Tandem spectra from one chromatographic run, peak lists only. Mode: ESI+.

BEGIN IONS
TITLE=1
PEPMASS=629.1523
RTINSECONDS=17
315.0813 141
337.0629 999
338.0652 118
629.1511 81
END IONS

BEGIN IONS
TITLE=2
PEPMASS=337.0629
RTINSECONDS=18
132.0041 24
138.0509 24
146.0190 33
175.0467 37
178.0090 37
203.0759 53
204.0244 164
217.0558 25
221.0887 15
233.0539 48
247.0613 22
279.0562 104
293.0712 17
337.0618 999
END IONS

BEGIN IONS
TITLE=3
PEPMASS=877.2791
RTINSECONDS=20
160.0608 104
293.0991 999
294.1025 125
295.1039 31
END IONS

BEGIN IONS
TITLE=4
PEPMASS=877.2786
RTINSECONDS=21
160.0613 101
293.0987 999
294.1018 133
END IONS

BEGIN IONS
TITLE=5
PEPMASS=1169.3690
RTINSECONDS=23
160.0611 31
293.0984 999
294.1022 105
585.1891 164
586.1902 32
877.2810 40
END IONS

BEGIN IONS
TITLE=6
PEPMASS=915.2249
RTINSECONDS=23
269.0442 31
287.0532 65
293.1026 96
315.0817 49
331.0503 999
332.0552 104
333.0528 36
337.0621 73
349.0516 62
623.1357 982
624.1399 224
625.1447 85
629.1487 41
END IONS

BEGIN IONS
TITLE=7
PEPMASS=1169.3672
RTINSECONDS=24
293.0988 999
294.1032 110
585.1902 151
586.1940 31
END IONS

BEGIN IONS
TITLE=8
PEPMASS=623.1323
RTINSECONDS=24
269.9382 89
287.0559 159
291.9404 71
305.0681 74
331.0473 999
332.0497 181
349.0558 159
393.9733 78
415.9739 84
477.9879 139
540.0041 491
541.0064 97
558.0215 85
623.1343 600
END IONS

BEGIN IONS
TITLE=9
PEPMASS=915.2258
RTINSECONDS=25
269.0431 42
287.0581 81
293.0979 66
331.0477 759
332.0542 73
333.0511 46
337.0602 126
349.0580 43
623.1352 999
624.1437 224
625.1468 41
629.1532 31
END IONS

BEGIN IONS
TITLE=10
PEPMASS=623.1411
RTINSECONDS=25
287.0574 171
305.0649 131
331.0472 999
331.9537 102
332.0463 106
349.0530 120
393.9754 135
455.9860 75
475.9891 106
477.9902 68
540.0062 319
541.0087 73
558.0220 74
623.1364 393
END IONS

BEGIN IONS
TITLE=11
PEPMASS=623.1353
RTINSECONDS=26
269.9373 71
287.0565 177
289.9460 61
331.0473 999
331.9493 61
332.0486 81
349.0540 125
351.9586 64
455.9861 49
475.9914 84
477.9921 77
540.0025 246
558.0163 67
623.1341 543
END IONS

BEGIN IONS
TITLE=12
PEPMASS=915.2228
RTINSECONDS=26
269.0419 52
287.0565 67
331.0460 625
332.0493 77
333.0536 44
337.0655 73
349.0516 38
623.1344 999
624.1361 261
625.1417 35
629.1482 38
END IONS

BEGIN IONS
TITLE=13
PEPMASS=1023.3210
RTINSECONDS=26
160.0601 87
293.0983 999
294.1018 166
585.1880 101
END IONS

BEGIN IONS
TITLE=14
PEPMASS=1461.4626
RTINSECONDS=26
293.0990 999
294.1024 122
585.1887 285
586.1918 73
877.2790 98
878.2801 32
1169.3724 47
END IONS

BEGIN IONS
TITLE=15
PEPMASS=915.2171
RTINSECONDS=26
287.0552 84
315.0804 53
331.0482 695
332.0484 54
337.0622 71
349.0560 103
623.1355 999
624.1375 268
625.1404 74
END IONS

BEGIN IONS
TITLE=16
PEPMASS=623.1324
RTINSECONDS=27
229.9229 79
269.0452 85
287.0545 153
305.0663 79
331.0466 999
332.0504 119
349.0549 124
351.9627 72
393.9711 95
475.9974 76
477.9871 130
540.0082 398
558.0094 156
623.1353 403
END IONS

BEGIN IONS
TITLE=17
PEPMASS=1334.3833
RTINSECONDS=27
160.0604 85
293.0984 999
294.0988 109
315.0828 439
585.1970 61
607.1720 173
623.1382 245
625.1328 32
629.1543 99
915.2163 168
916.2192 37
917.2396 35
921.2331 41
1014.8748 33
END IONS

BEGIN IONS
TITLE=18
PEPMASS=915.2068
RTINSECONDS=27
287.0566 80
293.1097 31
315.0845 35
331.0495 553
332.0517 55
337.0621 91
349.0536 60
623.0640 37
623.1351 999
624.1381 221
625.1328 57
629.1403 34
END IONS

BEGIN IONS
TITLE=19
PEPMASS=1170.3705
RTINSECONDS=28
293.0985 999
294.1030 124
585.1902 221
586.1932 45
END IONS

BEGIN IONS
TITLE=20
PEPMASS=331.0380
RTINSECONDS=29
112.0055 252
180.0210 142
195.0482 244
218.0410 175
225.0576 558
227.0322 201
241.0505 124
243.0656 751
245.0642 135
261.0789 332
269.0453 609
287.0568 999
305.0614 617
323.0115 128
END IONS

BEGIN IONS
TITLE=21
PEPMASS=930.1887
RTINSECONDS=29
161.0695 36
247.0942 37
262.0427 36
293.0999 999
294.0999 180
295.1038 64
315.0843 212
316.0974 39
347.0137 37
637.9866 40
638.1042 155
639.1171 67
683.0534 81
930.1943 56
END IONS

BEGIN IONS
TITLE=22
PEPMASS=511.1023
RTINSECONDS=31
160.0605 87
207.0446 109
233.1579 93
269.0469 106
287.0582 58
293.1081 170
305.0689 167
323.0759 61
330.7496 45
331.0450 999
332.0447 119
333.0537 103
337.0714 101
349.0581 236
END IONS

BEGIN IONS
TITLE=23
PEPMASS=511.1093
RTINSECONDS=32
164.0008 119
190.0381 54
198.0052 49
225.0558 87
269.0468 67
287.0500 52
293.1023 163
305.0631 74
315.0777 62
331.0462 999
333.0415 62
349.0567 49
END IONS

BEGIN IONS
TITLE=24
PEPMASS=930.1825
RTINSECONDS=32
114.0519 51
293.0995 999
294.1037 107
295.1062 50
315.0802 132
316.0853 67
349.0265 50
351.0129 42
638.0967 205
639.1080 87
640.1108 39
641.1122 39
645.1185 76
667.0764 62
END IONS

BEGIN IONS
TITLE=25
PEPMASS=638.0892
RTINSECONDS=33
132.0684 43
160.0572 154
160.0855 51
293.0974 999
293.1703 51
294.1030 176
294.1529 59
313.9564 36
592.1014 44
635.1555 54
END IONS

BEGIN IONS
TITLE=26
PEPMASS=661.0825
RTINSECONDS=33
160.0591 60
255.9819 129
293.1010 160
315.0815 892
316.0833 484
326.9752 72
331.0460 66
367.1470 129
373.0913 122
378.0233 69
408.0622 101
502.0651 101
528.0426 75
661.0825 999
END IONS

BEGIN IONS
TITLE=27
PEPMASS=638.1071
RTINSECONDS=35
160.0601 563
215.0357 33
293.0239 51
293.0985 999
294.1059 195
294.1472 59
296.1302 49
309.1667 53
316.0860 53
349.0121 123
351.0169 55
356.9991 61
471.0205 65
END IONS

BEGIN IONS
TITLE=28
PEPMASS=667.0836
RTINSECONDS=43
293.1185 57
294.1093 57
315.0812 122
328.1464 85
347.0365 50
363.3183 62
375.0099 80
377.0325 85
621.9297 81
621.9548 74
622.0327 999
623.0325 239
624.0393 101
667.0919 81
END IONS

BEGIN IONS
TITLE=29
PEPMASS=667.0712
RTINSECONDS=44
247.9398 77
289.0035 74
293.0927 93
315.0767 146
316.0806 65
375.0093 121
504.0047 72
516.9332 70
526.0174 72
558.0334 93
622.0383 999
623.0230 123
647.1068 93
665.0894 91
END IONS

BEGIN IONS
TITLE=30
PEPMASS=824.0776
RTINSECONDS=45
203.0547 631
315.0908 149
316.0942 146
353.0248 166
390.9488 168
522.9579 98
597.0377 101
644.0146 999
645.0046 199
645.0557 126
652.0005 104
722.9780 129
755.0664 101
779.7803 104
END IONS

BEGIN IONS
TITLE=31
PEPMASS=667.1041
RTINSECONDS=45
237.0208 79
315.0812 264
322.9940 102
375.0089 320
431.9818 105
435.9732 97
548.0149 85
557.9944 87
621.9586 115
622.0294 999
623.0248 154
647.0958 120
648.1028 100
667.1002 428
END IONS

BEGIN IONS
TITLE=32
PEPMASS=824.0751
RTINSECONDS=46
203.0548 580
204.0552 99
207.0697 83
208.0995 69
315.0797 275
586.9184 47
607.1017 61
643.5182 69
643.9564 154
644.0111 999
645.0146 181
648.1166 56
651.1317 49
668.9553 60
END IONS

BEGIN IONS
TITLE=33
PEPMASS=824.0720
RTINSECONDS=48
203.0536 445
315.0802 97
515.0312 37
547.0347 32
642.0222 35
644.0126 999
644.1838 37
645.0135 188
720.9930 63
722.0253 49
729.4229 46
732.9408 33
755.0242 35
END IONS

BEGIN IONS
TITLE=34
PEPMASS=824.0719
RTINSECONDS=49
200.0808 47
203.0538 522
204.0565 186
205.0607 32
293.0991 36
315.0820 47
624.9733 36
644.0127 999
645.0140 232
727.0064 48
727.8769 34
760.8099 42
END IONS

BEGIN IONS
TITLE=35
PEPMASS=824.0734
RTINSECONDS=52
203.0539 544
203.1073 41
204.0933 50
213.0571 43
315.0851 141
433.0053 64
515.0351 62
626.4578 55
628.9987 41
640.8946 81
644.0175 999
645.0237 98
667.8878 43
749.1118 52
END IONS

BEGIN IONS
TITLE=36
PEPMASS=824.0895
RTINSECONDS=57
177.0303 47
203.0560 344
315.0745 32
480.9098 54
552.9365 41
605.1235 30
620.9832 39
631.9268 35
636.5016 38
643.8939 32
644.0103 999
645.0143 194
693.4780 45
END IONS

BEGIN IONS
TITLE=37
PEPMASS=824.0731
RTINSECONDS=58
203.0526 559
204.0563 56
221.0539 66
238.2950 40
579.1397 64
622.9731 40
641.8954 51
644.0092 999
645.0114 111
646.0223 47
675.7350 51
723.4800 40
744.4349 42
754.4994 54
END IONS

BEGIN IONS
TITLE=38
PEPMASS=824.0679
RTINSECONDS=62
203.0523 621
205.0624 124
342.7650 80
480.9495 87
503.4544 78
552.9609 119
560.3973 80
610.7828 90
617.5184 119
643.9561 109
644.0133 999
645.0096 322
648.7054 85
651.4836 73
END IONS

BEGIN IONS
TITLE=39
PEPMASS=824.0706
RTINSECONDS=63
203.0554 673
504.8652 56
591.3448 95
614.9072 72
622.0259 48
640.8843 60
644.0087 999
645.0266 118
645.9998 60
648.0404 48
649.0488 48
651.9005 77
690.7479 73
726.3394 64
END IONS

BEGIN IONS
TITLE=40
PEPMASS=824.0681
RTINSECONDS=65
149.0180 90
203.0554 750
205.0661 119
221.0685 101
277.1067 90
494.8964 94
512.9553 108
618.8843 81
639.3925 74
643.9421 97
644.0078 999
645.0215 85
645.7380 83
752.7896 79
END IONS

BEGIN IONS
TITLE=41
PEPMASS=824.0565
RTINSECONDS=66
143.0181 72
175.0365 98
203.0527 660
204.0630 98
207.0725 63
423.1734 63
486.8671 60
500.9586 77
581.9346 88
644.0125 999
645.0222 251
645.9877 107
785.0932 60
798.8870 67
END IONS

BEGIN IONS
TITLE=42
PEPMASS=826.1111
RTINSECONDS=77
188.0720 211
203.0525 546
205.0990 226
436.9656 52
510.0090 54
540.0031 52
558.0227 59
622.0301 766
623.0364 140
624.8660 77
644.0128 999
645.0085 88
674.7914 61
711.0856 51
END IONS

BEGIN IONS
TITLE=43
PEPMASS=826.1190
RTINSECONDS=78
118.0702 92
142.0661 86
188.0741 213
203.0520 326
205.0944 213
206.0981 102
218.9770 76
276.2542 69
289.9385 67
545.7891 65
622.0291 999
623.0349 194
644.0128 899
645.0310 81
END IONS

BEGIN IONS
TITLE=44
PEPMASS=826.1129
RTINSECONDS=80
146.0574 68
188.0730 207
203.0519 565
203.9638 132
205.0692 85
205.1000 277
206.1239 70
436.9687 77
622.0314 999
623.0307 110
624.0490 81
644.0106 897
645.0038 95
690.8459 103
END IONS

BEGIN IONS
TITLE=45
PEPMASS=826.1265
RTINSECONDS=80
171.0419 59
188.0685 107
203.0547 329
205.0978 394
206.1032 44
249.0600 89
575.0778 54
622.0303 999
623.0347 168
625.0406 58
644.0054 699
644.8878 45
645.0109 78
645.1057 44
END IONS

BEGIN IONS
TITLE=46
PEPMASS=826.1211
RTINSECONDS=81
132.0812 55
188.0747 140
203.0543 288
204.0601 91
205.0981 338
206.1035 68
291.9278 52
311.9492 54
483.1431 67
622.0316 999
623.0327 188
635.3842 60
644.0068 352
645.0136 112
END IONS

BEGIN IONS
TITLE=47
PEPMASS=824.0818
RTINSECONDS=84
203.0548 999
204.0623 92
205.0559 116
205.0945 280
255.9158 80
621.0398 80
621.4901 92
622.0376 907
623.0217 213
642.8461 123
644.0106 822
645.0062 172
660.9025 82
709.0121 82
END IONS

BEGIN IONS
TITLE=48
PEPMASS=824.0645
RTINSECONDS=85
203.0523 743
205.0994 134
331.9508 99
480.9186 86
620.9818 104
621.0799 96
621.9457 89
622.0313 999
622.9999 111
639.0125 121
644.0090 936
645.0093 207
730.9391 94
753.6135 109
END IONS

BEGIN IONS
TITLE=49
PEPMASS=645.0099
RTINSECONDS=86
174.0203 155
247.0957 214
250.0616 244
306.8517 143
321.0521 155
389.9787 149
480.9866 173
504.8593 107
519.1123 137
529.9487 280
554.8647 155
616.9921 125
645.0192 999
END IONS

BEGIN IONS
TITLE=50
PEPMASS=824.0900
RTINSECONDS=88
199.0754 81
203.0536 567
205.0573 81
205.0980 183
249.0661 68
598.9584 95
622.0352 117
631.3680 71
643.5537 81
644.0125 999
645.0184 310
667.3169 134
713.4664 81
734.0196 76
END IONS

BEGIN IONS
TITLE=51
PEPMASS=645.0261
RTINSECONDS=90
324.9327 999
341.9297 424
438.8446 393
440.8334 272
454.9221 439
460.1483 303
492.9653 727
496.4918 272
532.8318 621
557.6586 560
576.1949 257
588.0734 484
594.9194 590
END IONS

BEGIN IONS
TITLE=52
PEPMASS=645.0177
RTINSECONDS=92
352.9813 161
382.9251 251
440.8220 168
528.0091 174
535.8671 103
536.9558 200
538.8483 110
540.8230 168
624.7555 135
645.0145 999
END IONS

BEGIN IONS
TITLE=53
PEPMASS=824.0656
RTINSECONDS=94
188.0723 90
203.0533 527
205.0702 87
227.0816 109
308.9704 96
311.0142 101
348.7988 90
608.7036 82
617.8652 90
644.0135 999
645.0136 216
682.7099 82
695.8704 96
752.8531 98
END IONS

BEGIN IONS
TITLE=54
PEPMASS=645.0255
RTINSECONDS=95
203.0567 385
310.9468 350
374.8347 578
396.9600 999
442.9188 753
464.8433 613
464.9209 473
466.9479 596
484.9738 876
562.8470 631
567.8208 456
613.0627 561
END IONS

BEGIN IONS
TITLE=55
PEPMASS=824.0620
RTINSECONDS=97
90.9756 110
158.9642 92
161.0168 64
175.0364 166
203.0526 460
204.0602 83
630.8437 94
643.0520 110
644.0007 999
645.0144 78
672.9004 101
695.9253 71
704.1679 71
717.8182 87
END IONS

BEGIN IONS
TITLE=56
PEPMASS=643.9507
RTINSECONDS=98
382.8824 702
384.7936 675
424.9001 594
440.9644 999
470.9196 540
625.5223 540
END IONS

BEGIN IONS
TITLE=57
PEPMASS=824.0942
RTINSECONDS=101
149.0190 72
203.0544 522
302.9718 80
394.9556 77
480.9105 66
609.0336 85
634.7877 64
644.0081 999
644.9748 64
645.0193 127
646.0107 140
654.8947 69
666.7656 87
694.9532 64
END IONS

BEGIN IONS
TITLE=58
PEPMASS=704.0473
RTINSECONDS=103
249.8959 68
370.8888 49
418.8798 37
507.9114 70
583.9189 63
584.7923 61
594.8443 82
612.0266 63
643.9288 105
644.0112 999
645.0173 151
646.0023 49
END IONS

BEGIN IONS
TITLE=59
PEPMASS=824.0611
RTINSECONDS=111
115.0345 91
157.9628 66
203.0254 61
203.0516 281
340.7752 74
424.8730 101
532.8992 79
590.6362 127
604.0393 61
644.0120 999
645.0164 147
651.3793 68
699.7877 119
767.9185 66
END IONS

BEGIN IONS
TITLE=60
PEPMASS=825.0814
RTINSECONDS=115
158.9617 101
164.9206 86
203.0526 358
403.0023 105
513.8452 95
643.9476 111
644.0087 999
645.0087 108
699.3120 117
699.9895 108
705.9678 108
732.7998 114
747.0330 101
753.0073 92
END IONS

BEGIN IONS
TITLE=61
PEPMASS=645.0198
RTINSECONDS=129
224.9957 242
336.8134 320
431.1031 223
528.0094 339
545.0609 204
561.9015 194
567.8742 213
570.9190 184
585.9294 233
641.7128 301
645.0224 999
END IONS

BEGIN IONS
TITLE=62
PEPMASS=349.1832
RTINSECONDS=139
170.0218 95
197.1064 60
201.0920 83
206.0152 86
216.9410 72
301.8746 72
302.8865 80
320.9047 46
327.9405 100
339.0902 49
349.1855 999
END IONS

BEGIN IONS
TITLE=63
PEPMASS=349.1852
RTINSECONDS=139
152.9290 58
164.9200 139
174.9038 49
213.9991 59
229.0053 47
248.8654 32
301.1164 66
305.0010 27
349.1867 999
END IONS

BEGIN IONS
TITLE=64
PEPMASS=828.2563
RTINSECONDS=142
149.0213 172
225.1205 168
359.6579 164
643.3784 237
644.0215 565
645.0280 196
738.4253 299
745.6431 151
766.7426 168
772.2214 160
805.5698 164
819.1685 213
825.0831 241
828.2601 999
END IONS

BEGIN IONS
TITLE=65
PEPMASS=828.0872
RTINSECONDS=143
129.1006 205
161.0204 154
213.0887 209
249.1114 150
262.1479 154
423.4497 165
572.2559 172
737.6667 212
753.4337 176
775.1396 154
810.9095 165
814.9432 168
824.7451 212
828.0876 999
END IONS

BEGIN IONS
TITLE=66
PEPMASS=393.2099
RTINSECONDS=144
203.0648 58
218.9146 58
221.0268 41
222.0061 49
243.0859 63
269.9769 58
281.0007 41
299.0248 69
304.9478 51
353.1552 102
358.7352 69
370.2462 45
371.0283 54
393.2105 999
END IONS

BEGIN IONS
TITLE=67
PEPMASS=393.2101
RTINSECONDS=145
169.0958 59
200.0831 92
200.1566 137
208.9562 90
275.0423 67
307.9271 95
321.9234 95
334.0585 50
349.0189 48
352.0792 56
371.2299 73
373.0138 64
391.2950 76
393.2103 999
END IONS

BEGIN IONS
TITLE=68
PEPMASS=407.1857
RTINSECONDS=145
158.9956 130
164.0393 106
264.9445 48
288.2153 85
291.0647 54
301.8661 115
326.9059 91
330.7047 72
349.1794 94
350.1890 148
359.2472 100
370.8821 97
388.0913 87
407.1894 999
END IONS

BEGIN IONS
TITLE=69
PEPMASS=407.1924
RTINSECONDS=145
84.0442 89
86.0973 51
185.1276 60
217.0896 69
227.1162 44
234.1281 47
236.9153 58
250.1298 66
259.0532 77
297.0579 55
349.1812 106
365.8709 87
401.2979 46
407.1888 999
END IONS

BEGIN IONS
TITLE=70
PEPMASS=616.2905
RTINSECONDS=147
221.0687 346
245.9334 317
248.9164 326
269.9344 376
274.9308 336
413.9669 999
415.9767 326
422.0036 396
455.9776 346
486.9402 336
494.9448 336
504.3075 307
566.5364 307
607.0214 336
END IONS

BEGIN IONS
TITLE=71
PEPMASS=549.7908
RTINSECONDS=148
122.0599 109
228.0968 89
288.1276 92
296.1458 293
307.1206 106
324.1462 237
364.9449 131
404.9532 95
410.8507 89
430.3559 109
444.7290 89
527.6647 92
547.4221 106
549.7916 999
END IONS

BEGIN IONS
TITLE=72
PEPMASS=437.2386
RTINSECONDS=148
164.9211 191
167.1608 58
221.1107 87
235.1557 194
257.9778 119
263.1473 78
281.1750 139
369.0115 119
377.9730 75
380.9166 110
394.2521 84
395.9709 136
412.9715 107
437.2367 999
END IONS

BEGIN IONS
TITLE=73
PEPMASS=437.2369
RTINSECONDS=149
84.0555 72
101.0699 131
132.0656 131
158.9676 79
164.9220 87
227.1803 117
236.1642 84
281.1671 67
364.9414 104
374.9629 104
376.2417 94
394.2470 265
413.4479 92
437.2362 999
END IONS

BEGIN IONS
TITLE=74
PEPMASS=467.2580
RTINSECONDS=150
86.0958 999
129.0655 136
130.0686 136
132.1024 682
133.1039 201
150.0728 126
169.0735 126
186.9678 119
228.1012 215
310.9041 136
330.9306 143
334.9966 143
373.6812 123
465.2004 504
END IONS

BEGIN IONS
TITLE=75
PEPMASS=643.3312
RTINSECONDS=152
183.0996 711
235.0918 500
327.1994 807
331.9493 557
358.9264 500
406.8379 768
407.2404 442
447.9094 672
474.8512 653
514.3127 480
540.9244 615
542.1632 999
551.0640 442
641.2681 538
END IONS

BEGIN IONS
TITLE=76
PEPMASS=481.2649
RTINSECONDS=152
86.0937 98
167.0939 87
222.0937 151
290.9372 104
300.8377 87
301.1702 101
309.1898 242
328.2063 138
367.2425 121
368.8737 98
407.7695 108
445.1357 128
462.1604 121
481.2669 999
END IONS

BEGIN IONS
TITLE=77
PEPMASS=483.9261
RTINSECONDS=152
86.0958 500
132.0998 345
157.1087 97
159.0957 118
239.1215 145
277.1518 127
285.1403 103
323.1790 160
323.6855 103
394.2245 100
402.1934 179
402.2265 100
481.2656 999
482.2888 185
END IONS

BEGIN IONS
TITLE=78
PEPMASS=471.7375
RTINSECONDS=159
86.0960 999
110.0711 82
132.1015 465
133.1047 156
232.9811 68
245.1913 162
246.1958 69
296.1535 110
324.1475 119
341.1451 82
341.3090 65
349.1617 82
386.1296 70
453.1922 87
END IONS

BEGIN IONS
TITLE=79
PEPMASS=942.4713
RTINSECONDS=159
231.1051 128
375.1738 92
387.1576 101
453.1860 98
600.8769 95
647.0002 95
679.9316 104
765.3691 131
765.9930 113
785.8661 161
788.3379 101
863.9988 98
904.4171 110
942.4661 999
END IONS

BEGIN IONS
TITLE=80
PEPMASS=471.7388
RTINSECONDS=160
86.0958 999
110.0707 58
132.1018 627
133.1099 93
201.1225 63
245.1832 165
296.1512 75
324.1470 268
325.1466 89
332.2117 59
350.1653 55
397.6871 52
435.1787 75
453.1896 52
END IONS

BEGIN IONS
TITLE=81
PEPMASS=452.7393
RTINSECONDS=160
157.1057 256
158.1062 225
167.1189 231
172.0845 323
176.0688 219
233.1714 262
263.1155 244
263.1439 999
264.1417 639
289.2006 219
312.6721 469
350.1651 536
361.1798 231
430.8386 213
END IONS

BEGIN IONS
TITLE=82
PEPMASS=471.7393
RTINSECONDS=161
86.0960 986
87.0958 192
114.1538 155
132.1010 999
139.0679 150
296.1244 339
296.1482 272
324.1448 326
348.1364 155
350.1526 196
391.9422 222
412.9794 163
453.1863 188
453.3518 548
END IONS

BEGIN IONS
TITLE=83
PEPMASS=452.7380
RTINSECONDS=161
182.1546 150
194.1238 136
209.1640 150
210.1526 313
213.9909 160
263.1406 999
336.2306 184
338.8070 122
406.9589 122
435.3364 469
436.3483 133
443.7404 143
444.7185 143
452.7341 581
END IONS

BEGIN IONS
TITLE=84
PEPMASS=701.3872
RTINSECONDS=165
89.0590 86
234.9230 140
316.9959 66
390.2606 137
456.8392 83
460.9184 83
470.8938 83
499.9419 75
532.9432 78
580.6354 83
619.5543 134
635.8973 95
644.0161 999
701.3951 620
END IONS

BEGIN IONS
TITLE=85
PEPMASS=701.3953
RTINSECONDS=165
191.1175 109
392.8478 92
395.2031 95
452.1446 89
492.8262 81
517.8382 109
585.9700 100
600.8427 87
629.7374 92
644.0093 999
645.0144 159
656.2607 92
664.6434 123
701.4005 162
END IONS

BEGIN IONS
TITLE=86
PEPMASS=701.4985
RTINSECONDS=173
490.1129 141
502.7590 80
508.2250 96
516.1884 88
518.8024 93
522.1013 96
580.4487 88
598.8286 96
615.8931 88
626.4218 80
641.3553 101
644.0092 999
662.6168 77
701.4962 578
END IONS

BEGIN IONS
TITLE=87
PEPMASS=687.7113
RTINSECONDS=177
120.0825 121
129.1042 188
173.1306 999
174.1377 199
217.1312 166
492.1959 152
534.3191 143
589.9978 138
600.3433 185
616.3335 143
654.5212 174
654.6862 149
667.7324 138
680.9683 123
END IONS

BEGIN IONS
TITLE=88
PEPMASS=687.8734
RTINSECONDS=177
120.0814 396
129.0993 139
173.1295 999
201.1249 281
217.1451 139
395.2020 130
416.2480 124
419.2447 148
432.7451 121
470.7730 118
578.8309 121
593.8359 139
654.3609 118
676.8441 183
END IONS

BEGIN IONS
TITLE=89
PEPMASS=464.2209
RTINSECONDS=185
178.0867 22
285.1226 14
288.1578 47
289.1667 16
297.1259 223
298.1305 18
299.1248 16
302.1362 28
330.1621 14
401.1704 15
401.8098 14
404.1978 42
428.1793 15
464.2192 999
END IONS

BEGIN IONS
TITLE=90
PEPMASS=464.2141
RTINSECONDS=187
137.0582 92
203.0711 151
236.0930 58
251.8657 64
288.1604 116
289.1604 122
292.8298 61
297.1221 541
330.1458 60
347.2003 84
378.0805 93
439.5238 61
446.1955 55
464.2207 999
END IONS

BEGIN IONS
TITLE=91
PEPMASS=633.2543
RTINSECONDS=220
255.1107 108
271.1438 97
287.1438 108
299.1369 437
381.1368 77
427.1488 264
429.1546 98
456.3018 119
456.3295 92
474.5756 81
480.2217 110
511.0253 106
531.7901 81
633.2581 999
END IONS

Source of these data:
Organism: Homo sapiens
Acquired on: maXis
Preparation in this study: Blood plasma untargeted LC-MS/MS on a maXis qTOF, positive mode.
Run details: clinical group: after antibiotics; method: LC-MS/MS positive mode maXis; material: blood plasma; treatment: probe drugs (omeprazole, dextromethorphan, caffeine, midazolam); time: 005 min after dosing
Project: INN - Drug Metabolism Blood
